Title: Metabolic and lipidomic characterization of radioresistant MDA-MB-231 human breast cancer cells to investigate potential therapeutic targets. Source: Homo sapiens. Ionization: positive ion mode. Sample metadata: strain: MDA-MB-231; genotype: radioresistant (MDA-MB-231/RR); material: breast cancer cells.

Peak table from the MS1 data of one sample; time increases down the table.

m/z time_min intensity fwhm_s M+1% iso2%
895.1 1.47 3.6e4 3 - -
532.3 1.47 3.4e4 2 - -
774.5 1.47 2.8e4 4 - -
577.3 1.47 2.5e4 7 - -
813.4 1.47 2.4e4 3 - -
1042.4 1.47 2.2e4 7 75 -
1039.6 1.47 2.0e4 2 - -
780.8 1.47 2.0e4 2 - -
504.5 1.47 1.9e4 9 - -
985.3 1.48 3.1e4 8 73 -
734.5 1.48 3.1e4 3 - -
822.9 1.48 2.9e4 11 - -
810.6 1.48 2.4e4 7 - -
822.4 1.48 2.3e4 5 - -
627.7 1.48 2.0e4 5 - -
677.2 1.48 1.9e4 2 - -
532.1 1.48 3.5e4 5 54 -
776.5 1.48 2.8e4 4 - -
685.2 1.48 2.6e4 11 - -
775.3 1.48 2.6e4 6 - -
485.0 1.48 2.3e4 8 - -
791.5 1.48 2.1e4 2 - -
522.4 1.48 2.1e4 5 - -
640.6 1.48 2.0e4 4 - -
537.2 1.48 2.0e4 2 - -
798.9 1.48 3.1e4 1 - -
799.1 1.48 3.1e4 8 - -
591.0 1.48 2.8e4 7 - -
897.1 1.48 2.3e4 7 - -
1034.5 1.48 2.3e4 4 95 -
617.1 1.48 2.2e4 5 - -
640.1 1.48 2.2e4 9 - -
684.9 1.48 2.0e4 2 - -
1055.8 1.48 1.9e4 5 - -
563.3 1.49 4.0e4 1 - -
609.6 1.49 3.2e4 1 - -
815.9 1.49 2.9e4 2 - -
825.1 1.49 2.8e4 15 - -
1037.2 1.49 2.7e4 4 - -
783.6 1.49 2.2e4 4 - -
564.9 1.49 2.1e4 2 - -
628.9 1.49 2.1e4 6 - -
1014.0 1.49 2.9e4 1 - -
706.5 1.49 2.7e4 5 - -
615.9 1.49 2.6e4 12 - -
833.7 1.49 2.5e4 3 - -
812.4 1.49 2.3e4 6 - -
1037.6 1.49 2.3e4 8 - -
631.4 1.49 2.2e4 2 - -
792.3 1.49 2.0e4 7 - -
764.4 1.49 1.9e4 2 - -
762.3 1.49 3.5e4 4 - -
744.5 1.49 2.3e4 5 - -
598.3 1.49 2.3e4 3 - -
747.7 1.49 2.2e4 1 - -
824.1 1.49 2.1e4 4 - -
632.6 1.49 2.0e4 3 - -
592.3 1.49 3.5e4 4 - -
508.6 1.49 2.8e4 7 - -
611.7 1.49 2.6e4 1 - -
823.7 1.49 2.5e4 3 - -
480.6 1.49 2.3e4 1 - -
828.4 1.49 2.1e4 4 60 -
484.9 1.49 1.9e4 8 - -
629.0 1.49 2.7e4 8 - -
814.7 1.49 2.6e4 1 - -
762.8 1.49 2.5e4 2 68 -
826.1 1.49 2.4e4 1 - -
1056.4 1.49 2.4e4 1 - -
622.5 1.49 2.2e4 8 - -
606.6 1.49 2.2e4 2 - -
832.2 1.50 3.2e4 6 - -
775.1 1.50 2.8e4 6 - -
782.4 1.50 2.7e4 3 - -
687.2 1.50 2.6e4 10 - -
601.1 1.50 2.0e4 1 - -
817.2 1.50 3.9e4 6 - -
762.6 1.50 3.3e4 4 51 -
790.3 1.50 2.9e4 5 - -
894.9 1.50 2.6e4 1 - -
805.9 1.50 2.4e4 2 70 -
815.1 1.50 3.6e4 6 - -
720.7 1.50 3.4e4 1 - -
1033.3 1.50 2.6e4 6 - -
809.7 1.50 2.3e4 3 - -
1070.2 1.50 2.2e4 4 - -
752.4 1.50 2.2e4 14 - -
1040.2 1.50 2.1e4 4 - -
576.6 1.50 3.5e4 14 - -
703.3 1.50 3.0e4 1 - -
703.5 1.50 2.8e4 10 - -
564.4 1.50 2.7e4 4 - -
782.9 1.50 2.5e4 3 - -
1168.4 1.50 2.3e4 4 - -
797.1 1.50 2.3e4 1 - -
835.7 1.50 1.9e4 1 - -
1035.8 1.50 3.0e4 3 - -
687.6 1.50 2.7e4 4 - -
811.7 1.50 2.4e4 8 - -
705.6 1.50 2.4e4 2 - -
639.4 1.50 2.1e4 2 - -
625.3 1.51 3.7e4 3 - -
820.5 1.51 3.5e4 1 - -
1010.0 1.51 3.4e4 4 - -
564.3 1.51 2.9e4 3 - -
591.0 1.51 2.9e4 6 - -
799.2 1.51 3.1e4 8 - -
607.0 1.51 2.8e4 5 - -
795.4 1.51 2.5e4 4 - -
606.3 1.51 2.2e4 5 - -
773.1 1.51 2.0e4 2 - -
638.7 1.51 1.9e4 1 - -
719.6 1.51 2.1e4 3 - -
819.8 1.51 4.1e4 5 - -
586.1 1.51 3.6e4 3 51 -
798.3 1.51 3.4e4 5 - -
1034.1 1.51 2.3e4 4 - -
809.2 1.51 2.1e4 4 - -
625.0 1.51 3.2e4 13 - -
1008.6 1.51 2.1e4 2 - -
810.1 1.51 2.0e4 3 - -
774.2 1.52 2.5e4 1 - -
1042.8 1.52 2.3e4 4 69 -
780.4 1.52 2.1e4 8 - -
790.4 1.52 2.0e4 4 - -
840.9 1.52 2.0e4 2 - -
575.2 1.52 1.9e4 1 - -
593.4 1.52 3.1e4 5 - -
624.6 1.52 2.8e4 5 - -
614.1 1.52 2.3e4 1 - -
1037.6 1.52 2.3e4 4 - -
747.3 1.52 2.4e4 6 - -
628.5 1.52 2.0e4 2 - -
721.4 1.52 2.9e4 6 - -
645.7 1.52 2.6e4 1 - -
895.1 1.52 2.5e4 1 - -
686.0 1.52 2.5e4 9 - -
825.5 1.52 2.2e4 15 - -
799.9 1.52 3.8e4 4 - -
734.5 1.52 2.8e4 3 - -
805.2 1.53 3.6e4 3 - -
1073.3 1.53 2.9e4 1 - -
607.1 1.53 2.5e4 17 - -
798.3 1.53 2.4e4 4 - -
826.1 1.53 2.3e4 4 - -
783.5 1.53 2.3e4 4 - -
1034.5 1.53 2.3e4 2 - -
640.3 1.53 1.9e4 1 - -
616.9 1.53 2.2e4 3 - -
704.3 1.53 2.0e4 2 - -
1009.0 1.53 3.4e4 5 - -
985.4 1.53 3.1e4 5 - -
627.2 1.53 2.6e4 3 - -
795.9 1.53 2.4e4 15 - -
744.4 1.53 2.0e4 3 - -
1040.6 1.53 2.0e4 3 - -
782.6 1.53 3.0e4 5 - -
576.9 1.53 2.8e4 3 - -
523.1 1.53 2.0e4 4 - -
830.5 1.53 2.0e4 7 - -
1169.7 1.53 1.9e4 2 - -
828.0 1.53 1.9e4 6 - -
684.1 1.54 2.6e4 6 - -
627.3 1.54 2.4e4 1 - -
598.8 1.54 2.2e4 4 - -
791.0 1.54 2.0e4 5 - -
532.2 1.54 4.0e4 11 - -
734.5 1.54 3.5e4 2 49 -
1036.6 1.54 3.5e4 1 - -
830.1 1.54 2.8e4 1 - -
531.9 1.54 2.8e4 3 - -
622.9 1.54 2.5e4 12 - -
586.4 1.54 2.5e4 5 - -
628.3 1.54 2.1e4 3 - -
766.2 1.54 2.1e4 8 - -
1019.8 1.54 2.0e4 4 - -
703.1 1.54 2.0e4 4 - -
703.9 1.54 2.0e4 5 - -
986.7 1.54 2.0e4 3 - -
624.1 1.54 2.5e4 5 - -
590.7 1.54 2.4e4 6 - -
579.7 1.54 2.2e4 2 - -
1056.1 1.54 2.2e4 2 - -
944.6 1.54 2.0e4 6 - -
759.8 1.54 3.4e4 2 - -
563.5 1.54 2.9e4 1 - -
564.0 1.54 2.4e4 9 - -
828.4 1.54 1.9e4 8 - -
774.2 1.54 2.7e4 3 - -
596.9 1.54 2.4e4 4 - -
792.5 1.54 2.4e4 3 - -
960.7 1.54 2.3e4 1 - -
613.3 1.54 2.2e4 5 - -
1168.4 1.54 2.1e4 2 - -
795.0 1.54 2.0e4 3 - -
688.4 1.54 1.9e4 8 - -
563.1 1.55 3.6e4 8 - -
796.9 1.55 3.4e4 7 - -
630.9 1.55 3.0e4 4 - -
626.5 1.55 2.7e4 6 - -
